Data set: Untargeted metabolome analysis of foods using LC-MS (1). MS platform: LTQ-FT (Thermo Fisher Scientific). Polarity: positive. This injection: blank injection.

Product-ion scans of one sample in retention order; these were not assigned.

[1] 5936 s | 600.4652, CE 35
m/z 257.0507 | 4.3 / 301.1996 | 5.4 / 415.3033 | 5.7 / 479.1619 | 7.7 / 582.1375 | 4.1 / 583.2967 | 100.0.

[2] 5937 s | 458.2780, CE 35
m/z 136.9512 | 7.0 / 146.0916 | 5.1 / 187.1345 | 12.2 / 205.0351 | 9.8 / 208.2555 | 22.8 / 225.0426 | 10.8 / 266.1497 | 5.1 / 279.3499 | 4.1 / 307.2819 | 4.7 / 318.8931 | 4.8 / 356.2339 | 5.1 / 371.2507 | 7.1 / 382.2310 | 4.3 / 385.1688 | 12.5 / 390.2606 | 4.6 / 393.1915 | 5.3 / 412.2460 | 15.6 / 412.9769 | 9.7 / 415.2343 | 10.7 / 416.9736 | 13.8 / 423.4228 | 13.0 / 424.8695 | 6.6 / 430.0125 | 12.0 / 436.9856 | 12.3 / 439.1483 | 16.9 / 440.1157 | 100.0 / 441.2400 | 29.7.

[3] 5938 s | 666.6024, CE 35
m/z 335.9694 | 13.0 / 358.7365 | 10.0 / 394.7670 | 13.0 / 413.4399 | 7.9 / 457.1432 | 15.4 / 458.5088 | 31.4 / 459.1817 | 39.9 / 539.5858 | 14.8 / 556.1420 | 5.0 / 580.8723 | 4.9 / 596.7079 | 7.1 / 599.4836 | 10.8 / 602.7008 | 6.6 / 603.6596 | 9.0 / 607.3727 | 7.9 / 630.1931 | 38.9 / 631.3076 | 23.4 / 639.3016 | 24.1 / 648.3702 | 100.0 / 649.4180 | 43.3 / 664.9924 | 15.9.

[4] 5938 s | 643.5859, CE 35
m/z 246.1399 | 4.2 / 317.0244 | 23.1 / 343.3618 | 7.7 / 344.8049 | 30.0 / 352.3085 | 12.5 / 389.1114 | 50.8 / 393.4740 | 42.8 / 419.4661 | 15.6 / 426.4734 | 13.6 / 445.7425 | 24.9 / 485.6555 | 7.2 / 499.5897 | 12.3 / 507.4916 | 17.5 / 508.2463 | 4.7 / 515.1613 | 21.4 / 518.1389 | 6.5 / 523.6645 | 8.6 / 549.0112 | 8.7 / 565.4797 | 8.0 / 573.3946 | 9.5 / 580.1111 | 16.1 / 580.8926 | 10.8 / 596.9379 | 29.0 / 599.4362 | 11.7 / 602.4457 | 16.1 / 612.4399 | 9.9 / 615.8380 | 35.2 / 618.1985 | 6.2 / 625.1843 | 100.0 / 625.8645 | 54.2.

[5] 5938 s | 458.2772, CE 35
m/z 188.1945 | 7.2 / 205.1318 | 9.1 / 282.1038 | 5.3 / 294.8065 | 10.7 / 297.2077 | 4.6 / 315.2097 | 7.6 / 356.3094 | 5.0 / 391.3086 | 7.9 / 395.2909 | 6.8 / 403.4718 | 5.1 / 409.4886 | 6.0 / 416.9772 | 52.0 / 422.8923 | 6.2 / 429.0595 | 6.2 / 435.2939 | 11.7 / 436.9390 | 32.2 / 440.2531 | 100.0 / 446.2946 | 18.3.

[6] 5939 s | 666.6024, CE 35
m/z 242.9357 | 15.1 / 273.9586 | 7.0 / 354.9578 | 8.3 / 371.9199 | 8.6 / 399.3445 | 18.4 / 420.9860 | 15.1 / 430.1076 | 4.2 / 445.0997 | 10.3 / 467.8669 | 5.9 / 469.7422 | 13.9 / 470.8610 | 10.0 / 471.5186 | 16.6 / 495.5847 | 10.2 / 518.1297 | 16.3 / 519.9046 | 4.4 / 563.4047 | 32.5 / 565.7667 | 27.7 / 568.2957 | 32.1 / 587.5187 | 6.1 / 597.7886 | 18.8 / 600.1572 | 21.1 / 606.0737 | 4.9 / 607.5024 | 31.7 / 611.4169 | 21.6 / 623.2269 | 51.9 / 623.9642 | 5.4 / 626.3240 | 41.6 / 631.0947 | 8.5 / 631.8062 | 17.8 / 648.4595 | 36.8 / 649.6685 | 100.0 / 650.8583 | 7.6.

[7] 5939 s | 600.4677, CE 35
m/z 415.2056 | 5.5 / 433.1910 | 5.0 / 551.4836 | 4.1 / 564.8594 | 5.9 / 583.2350 | 100.0.

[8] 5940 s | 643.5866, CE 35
m/z 286.9794 | 6.1 / 309.3033 | 23.4 / 338.9915 | 12.6 / 371.1578 | 13.6 / 372.0630 | 28.3 / 389.9807 | 23.6 / 395.7916 | 5.6 / 412.3391 | 8.7 / 419.1909 | 29.3 / 425.7188 | 34.3 / 440.0212 | 10.2 / 455.1423 | 45.8 / 473.5591 | 31.2 / 476.3017 | 20.0 / 531.7311 | 26.8 / 540.5561 | 14.4 / 564.8484 | 33.2 / 579.4343 | 9.2 / 585.7479 | 44.7 / 594.2602 | 7.9 / 601.7920 | 14.3 / 612.0298 | 11.5 / 624.4433 | 12.6 / 625.5203 | 100.0 / 627.0612 | 54.6.

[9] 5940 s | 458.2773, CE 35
m/z 224.2326 | 17.5 / 412.2931 | 52.1 / 417.4312 | 48.3 / 422.2418 | 49.6 / 424.0326 | 60.3 / 439.7983 | 100.0 / 440.4232 | 72.0.

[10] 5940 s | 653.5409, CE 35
m/z 323.2336 | 5.9 / 355.1652 | 5.7 / 371.3044 | 7.9 / 383.3975 | 7.3 / 385.4398 | 4.7 / 387.3045 | 5.2 / 389.4814 | 7.3 / 401.1705 | 16.6 / 403.3806 | 7.9 / 415.1339 | 4.8 / 429.3713 | 4.3 / 431.3527 | 4.9 / 443.4388 | 5.0 / 570.1612 | 4.1 / 583.3602 | 7.6 / 595.3609 | 6.6 / 608.1520 | 5.3 / 611.8126 | 12.0 / 625.8011 | 4.2 / 635.5925 | 100.0 / 636.3777 | 5.7.

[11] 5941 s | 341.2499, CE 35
m/z 142.9454 | 7.8 / 168.9122 | 4.5 / 305.1844 | 6.3 / 323.2218 | 100.0.

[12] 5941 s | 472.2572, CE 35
m/z 171.1671 | 7.4 / 218.0798 | 10.6 / 228.1859 | 11.6 / 239.2881 | 23.2 / 242.9644 | 4.1 / 243.8304 | 7.2 / 249.7178 | 9.7 / 289.2577 | 4.0 / 310.0316 | 9.5 / 310.8816 | 8.1 / 314.3425 | 6.3 / 335.2274 | 14.5 / 340.4188 | 4.1 / 369.3768 | 11.8 / 374.4293 | 21.0 / 384.1555 | 4.2 / 384.8810 | 4.6 / 403.2320 | 9.7 / 406.7933 | 12.5 / 419.0004 | 22.6 / 422.8115 | 20.2 / 425.7809 | 15.6 / 428.1328 | 5.6 / 429.2713 | 8.4 / 437.1327 | 12.3 / 440.1643 | 11.1 / 441.1802 | 17.9 / 454.0563 | 100.0 / 454.9369 | 60.6.

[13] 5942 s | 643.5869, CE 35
m/z 192.8783 | 43.1 / 224.1429 | 20.0 / 296.2501 | 17.5 / 351.1562 | 45.1 / 357.0345 | 49.6 / 372.0709 | 17.8 / 404.7842 | 24.4 / 410.7668 | 48.0 / 419.4852 | 52.2 / 446.2039 | 6.1 / 467.6741 | 18.9 / 497.2523 | 28.6 / 515.4402 | 11.6 / 555.3380 | 6.1 / 584.1537 | 25.5 / 590.0292 | 29.9 / 602.2899 | 100.0 / 605.3563 | 69.5 / 612.7736 | 21.8 / 613.9389 | 43.2 / 614.7702 | 6.1 / 623.5690 | 30.0 / 624.6070 | 39.2 / 625.3664 | 97.8 / 626.3260 | 55.9 / 626.9326 | 5.3.

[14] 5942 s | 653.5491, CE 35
m/z 201.1236 | 5.0 / 233.0452 | 4.3 / 265.2217 | 8.8 / 289.2359 | 4.4 / 333.1773 | 5.6 / 351.2506 | 4.5 / 355.1786 | 9.6 / 371.0540 | 6.0 / 383.3447 | 16.6 / 401.4736 | 10.7 / 403.4529 | 8.3 / 440.1377 | 9.1 / 460.9409 | 4.5 / 514.6024 | 6.7 / 516.9536 | 4.2 / 541.1695 | 4.4 / 551.7326 | 5.4 / 599.4547 | 6.9 / 600.7636 | 5.0 / 603.8203 | 5.9 / 625.8576 | 7.3 / 635.5549 | 100.0 / 636.7114 | 4.0.

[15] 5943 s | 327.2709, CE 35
m/z 213.9754 | 8.7 / 228.0616 | 7.6 / 282.3192 | 18.8 / 297.1335 | 13.4 / 310.2139 | 100.0.

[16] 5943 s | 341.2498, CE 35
m/z 143.1401 | 7.0 / 156.9226 | 4.1 / 168.8811 | 4.9 / 231.1169 | 5.1 / 247.1950 | 8.6 / 323.2993 | 100.0.

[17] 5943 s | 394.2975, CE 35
m/z 157.0583 | 6.8 / 163.9497 | 12.8 / 195.0863 | 7.0 / 217.2172 | 5.3 / 228.0813 | 5.6 / 240.7916 | 8.1 / 267.8815 | 20.9 / 306.0870 | 7.7 / 307.2710 | 4.1 / 310.9204 | 6.8 / 322.1614 | 10.8 / 323.1224 | 17.7 / 326.8880 | 14.3 / 329.1324 | 21.9 / 330.2207 | 7.8 / 341.3898 | 19.2 / 347.0137 | 4.2 / 353.1142 | 30.3 / 357.9626 | 7.5 / 359.1147 | 9.4 / 361.7501 | 4.4 / 363.0374 | 23.4 / 375.9360 | 92.1 / 377.1092 | 100.0.

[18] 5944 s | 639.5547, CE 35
m/z 204.9315 | 5.4 / 219.0535 | 5.4 / 369.2495 | 8.2 / 371.3447 | 24.3 / 373.0745 | 5.1 / 387.1847 | 4.0 / 389.2636 | 56.3 / 406.9644 | 19.6 / 430.4280 | 5.3 / 447.6537 | 4.1 / 466.8411 | 4.9 / 535.5401 | 5.1 / 563.4599 | 5.5 / 579.2244 | 10.2 / 583.8244 | 7.0 / 594.2462 | 4.8 / 603.3043 | 4.6 / 611.4236 | 17.4 / 616.7048 | 7.2 / 621.5172 | 100.0.

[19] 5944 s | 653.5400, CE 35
m/z 327.1412 | 4.2 / 333.2179 | 5.1 / 349.0770 | 4.3 / 371.1990 | 7.3 / 389.2684 | 8.0 / 401.2620 | 9.2 / 403.2776 | 8.9 / 420.9976 | 6.6 / 439.1803 | 8.6 / 443.3864 | 10.0 / 581.3898 | 4.9 / 583.7111 | 5.7 / 593.9951 | 5.5 / 599.6743 | 6.5 / 612.0206 | 21.2 / 626.5089 | 8.4 / 635.4112 | 100.0 / 638.5355 | 11.2 / 644.6836 | 9.0.

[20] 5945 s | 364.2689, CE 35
m/z 137.0425 | 4.4 / 147.1948 | 5.7 / 148.9553 | 7.2 / 155.0836 | 9.2 / 169.0534 | 6.1 / 177.0947 | 7.1 / 181.0905 | 12.1 / 193.1083 | 12.7 / 197.1009 | 12.0 / 207.1844 | 4.8 / 213.0509 | 5.4 / 249.2317 | 9.1 / 261.0262 | 17.3 / 296.8155 | 5.8 / 307.1477 | 7.8 / 314.8254 | 27.1 / 319.1429 | 34.6 / 319.8969 | 7.8 / 322.8525 | 14.9 / 328.8890 | 8.2 / 331.9872 | 5.1 / 333.0347 | 57.8 / 338.3404 | 11.4 / 346.3838 | 100.0 / 347.3022 | 16.4 / 355.2926 | 31.2.

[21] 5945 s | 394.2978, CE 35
m/z 194.9911 | 9.7 / 331.2607 | 70.2 / 341.0490 | 31.1 / 353.2929 | 100.0 / 359.3896 | 11.4 / 363.0844 | 14.1 / 373.9376 | 37.8 / 377.2568 | 49.6.

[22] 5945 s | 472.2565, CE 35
m/z 138.9578 | 4.9 / 159.0920 | 13.6 / 169.0055 | 5.8 / 187.0984 | 9.0 / 216.7798 | 7.5 / 218.0683 | 8.5 / 224.9881 | 5.0 / 253.1172 | 6.6 / 279.2068 | 9.1 / 285.1650 | 7.6 / 319.6939 | 8.4 / 369.0040 | 6.2 / 382.2440 | 15.5 / 385.3097 | 13.4 / 395.6927 | 6.2 / 401.7617 | 11.0 / 402.7134 | 7.1 / 407.8829 | 10.2 / 414.2069 | 6.1 / 418.0440 | 8.5 / 419.0834 | 15.3 / 423.4268 | 16.5 / 426.3460 | 11.7 / 427.0159 | 8.3 / 427.8896 | 4.7 / 430.1913 | 7.3 / 431.2039 | 100.0 / 436.2212 | 10.1 / 437.0272 | 12.8 / 441.3206 | 5.6 / 448.3601 | 11.4 / 449.1995 | 22.3 / 451.0424 | 10.2 / 453.3215 | 11.3 / 454.2659 | 40.0 / 455.2265 | 17.3.

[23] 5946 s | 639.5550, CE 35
m/z 219.1751 | 11.0 / 355.3046 | 4.6 / 369.1946 | 26.6 / 371.3314 | 14.5 / 387.4432 | 31.6 / 389.3641 | 100.0 / 406.8537 | 17.4 / 598.0327 | 8.6 / 611.6241 | 21.0 / 621.4786 | 70.9.

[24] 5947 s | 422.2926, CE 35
m/z 131.0580 | 19.3 / 137.0284 | 10.5 / 155.0251 | 32.0 / 163.0029 | 12.8 / 189.1314 | 12.2 / 221.0161 | 7.6 / 225.1399 | 32.3 / 229.2334 | 12.2 / 251.3045 | 20.1 / 255.1613 | 10.3 / 261.0921 | 8.6 / 265.1961 | 10.4 / 268.9742 | 8.7 / 283.0792 | 4.4 / 293.1510 | 4.3 / 311.1224 | 10.2 / 335.2405 | 10.1 / 337.2461 | 36.3 / 363.2524 | 7.2 / 377.3925 | 35.4 / 379.3551 | 6.1 / 386.9648 | 90.5 / 404.3230 | 100.0.

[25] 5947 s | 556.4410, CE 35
m/z 330.8541 | 5.0 / 434.9344 | 8.3 / 520.6820 | 5.9 / 538.1273 | 11.0 / 539.2868 | 100.0.

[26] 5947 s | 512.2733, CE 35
m/z 183.0327 | 6.0 / 188.8716 | 7.7 / 199.0724 | 9.9 / 219.2592 | 5.0 / 247.2191 | 4.8 / 283.1984 | 4.2 / 285.1581 | 13.0 / 305.0859 | 6.7 / 314.1666 | 16.9 / 354.4230 | 18.2 / 376.3566 | 4.3 / 390.7977 | 31.7 / 402.8875 | 8.1 / 405.4143 | 11.9 / 421.4968 | 17.5 / 429.1179 | 7.2 / 433.4612 | 6.8 / 439.7665 | 8.8 / 453.2958 | 5.5 / 463.4260 | 12.0 / 466.2722 | 14.6 / 467.4099 | 12.6 / 472.4556 | 25.0 / 477.4706 | 19.0 / 493.3201 | 12.8 / 494.3758 | 31.4 / 495.3195 | 100.0 / 496.9042 | 6.4.

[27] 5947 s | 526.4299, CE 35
m/z 491.1495 | 4.1 / 508.6885 | 9.5 / 509.4055 | 100.0.

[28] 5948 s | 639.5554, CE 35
m/z 186.8998 | 6.4 / 195.1532 | 4.8 / 205.0693 | 7.7 / 345.2878 | 5.2 / 369.3072 | 13.0 / 371.0461 | 9.5 / 371.6834 | 15.2 / 373.3013 | 4.9 / 388.0613 | 17.2 / 389.3588 | 100.0 / 406.8517 | 38.3 / 435.3660 | 6.9 / 483.2937 | 6.8 / 486.7477 | 5.0 / 499.6782 | 5.8 / 559.5044 | 5.6 / 563.7385 | 6.7 / 575.1757 | 14.0 / 583.3430 | 11.3 / 593.3865 | 7.2 / 602.8029 | 4.9 / 603.4196 | 8.6 / 608.5475 | 4.4 / 611.6799 | 46.6 / 621.4800 | 88.4 / 622.2650 | 4.2.

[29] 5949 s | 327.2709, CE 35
m/z 214.0842 | 4.8 / 228.2295 | 6.3 / 250.2063 | 5.4 / 279.0461 | 4.4 / 281.8401 | 4.9 / 297.1072 | 16.2 / 310.2108 | 100.0.

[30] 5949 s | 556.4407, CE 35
m/z 330.8643 | 4.3 / 371.4269 | 6.1 / 539.3239 | 100.0.
